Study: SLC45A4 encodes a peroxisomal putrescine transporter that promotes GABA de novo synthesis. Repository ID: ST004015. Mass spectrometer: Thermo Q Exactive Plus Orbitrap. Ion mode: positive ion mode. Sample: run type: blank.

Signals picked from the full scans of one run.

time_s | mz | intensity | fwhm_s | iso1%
252 | 141.998 | 4.6e4 | 32 | -
252 | 164.067 | 4.2e4 | 9 | -
252 | 344.228 | 4.0e4 | 16 | -
253 | 240.986 | 9.1e4 | 64 | -
253 | 341.991 | 3.8e4 | 2 | -
253 | 357.988 | 3.1e4 | 6 | -
253 | 242.023 | 3.6e4 | 4 | -
253 | 300.024 | 1.1e5 | 95 | -
253 | 425.026 | 6.5e4 | 77 | -
253 | 310.061 | 5.7e4 | 99 | -
253 | 98.072 | 3.8e4 | 12 | -
253 | 496.956 | 3.3e4 | 4 | -
254 | 88.051 | 1.6e5 | 4 | -
254 | 455.980 | 1.2e5 | 93 | -
254 | 240.975 | 5.0e4 | 8 | -
254 | 441.999 | 4.3e4 | 9 | -
254 | 465.001 | 4.0e4 | 3 | -
254 | 264.976 | 3.3e4 | 5 | -
254 | 120.056 | 4.9e4 | 29 | -
254 | 144.032 | 4.6e4 | 26 | -
254 | 107.071 | 4.2e4 | 16 | -
254 | 141.102 | 3.9e4 | 16 | -
254 | 98.060 | 3.4e4 | 4 | -
254 | 273.189 | 3.3e4 | 4 | -
255 | 404.992 | 3.9e4 | 14 | -
255 | 274.105 | 3.2e4 | 2 | -
255 | 247.154 | 3.1e4 | 2 | -
255 | 244.066 | 9.9e4 | 63 | -
255 | 344.014 | 5.9e4 | 95 | -
255 | 265.177 | 5.3e4 | 153 | -
255 | 170.129 | 3.6e4 | 6 | -
255 | 99.056 | 3.4e4 | 4 | -
255 | 185.049 | 6.7e4 | 141 | -
255 | 169.126 | 3.5e4 | 8 | -
256 | 322.258 | 4.2e4 | 11 | -
256 | 398.975 | 4.1e4 | 16 | -
256 | 331.002 | 3.4e4 | 5 | -
256 | 218.139 | 3.3e4 | 2 | -
256 | 101.116 | 4.3e4 | 18 | -
256 | 80.989 | 3.5e4 | 10 | -
256 | 210.042 | 4.0e4 | 2 | -
256 | 293.046 | 3.9e4 | 1 | -
256 | 181.106 | 3.8e4 | 17 | -
256 | 342.000 | 3.3e4 | 5 | -
257 | 157.083 | 3.6e4 | 11 | -
257 | 143.018 | 4.4e4 | 46 | -
257 | 344.032 | 4.7e4 | 47 | -
257 | 111.039 | 3.8e4 | 6 | -
257 | 113.096 | 3.3e4 | 4 | -
258 | 146.154 | 6.2e4 | 18 | -
258 | 246.170 | 4.0e4 | 4 | -
258 | 185.117 | 3.3e4 | 4 | -
258 | 338.341 | 4.9e4 | 9 | -
258 | 87.056 | 3.0e4 | 3 | -
259 | 335.181 | 3.8e4 | 8 | -
259 | 206.139 | 3.7e4 | 6 | -
259 | 262.165 | 3.7e4 | 4 | -
259 | 240.020 | 3.2e4 | 7 | -
259 | 240.144 | 4.6e4 | 6 | -
259 | 243.083 | 4.0e4 | 9 | -
259 | 149.117 | 3.5e4 | 6 | -
259 | 397.992 | 8.0e4 | 93 | -
259 | 399.988 | 3.7e4 | 2 | -
259 | 180.952 | 3.5e4 | 3 | -
260 | 213.123 | 3.6e4 | 4 | -
260 | 266.052 | 4.3e4 | 29 | -
260 | 284.987 | 3.8e4 | 7 | -
260 | 337.983 | 3.5e4 | 10 | -
261 | 419.364 | 4.2e4 | 14 | -
261 | 249.206 | 3.4e4 | 3 | -
261 | 169.133 | 4.6e4 | 10 | -
261 | 532.160 | 4.2e4 | 10 | -
261 | 193.170 | 3.6e4 | 5 | -
261 | 286.248 | 9.3e4 | 30 | -
261 | 166.122 | 4.2e4 | 4 | -
261 | 316.001 | 3.2e4 | 5 | -
262 | 127.123 | 3.8e4 | 6 | -
262 | 264.976 | 3.2e4 | 4 | -
262 | 197.128 | 3.2e4 | 4 | -
262 | 167.107 | 4.4e4 | 17 | -
262 | 243.178 | 4.1e4 | 9 | -
262 | 306.300 | 3.7e4 | 6 | -
262 | 282.191 | 4.6e4 | 84 | -
263 | 355.981 | 3.6e4 | 8 | -
263 | 228.123 | 3.4e4 | 3 | -
263 | 170.129 | 3.4e4 | 3 | -
263 | 103.087 | 3.0e4 | 2 | -
263 | 184.133 | 3.4e4 | 7 | -
264 | 240.976 | 4.5e4 | 10 | -
264 | 165.091 | 4.1e4 | 9 | -
264 | 213.123 | 4.0e4 | 7 | -
264 | 266.955 | 3.3e4 | 6 | -
264 | 143.036 | 4.8e4 | 6 | -
264 | 280.979 | 3.8e4 | 6 | -
265 | 342.000 | 3.8e4 | 6 | -
265 | 181.105 | 3.6e4 | 7 | -
265 | 213.970 | 3.5e4 | 2 | -
265 | 282.031 | 7.0e4 | 53 | -
265 | 109.076 | 3.6e4 | 3 | -
266 | 419.364 | 3.3e4 | 7 | -
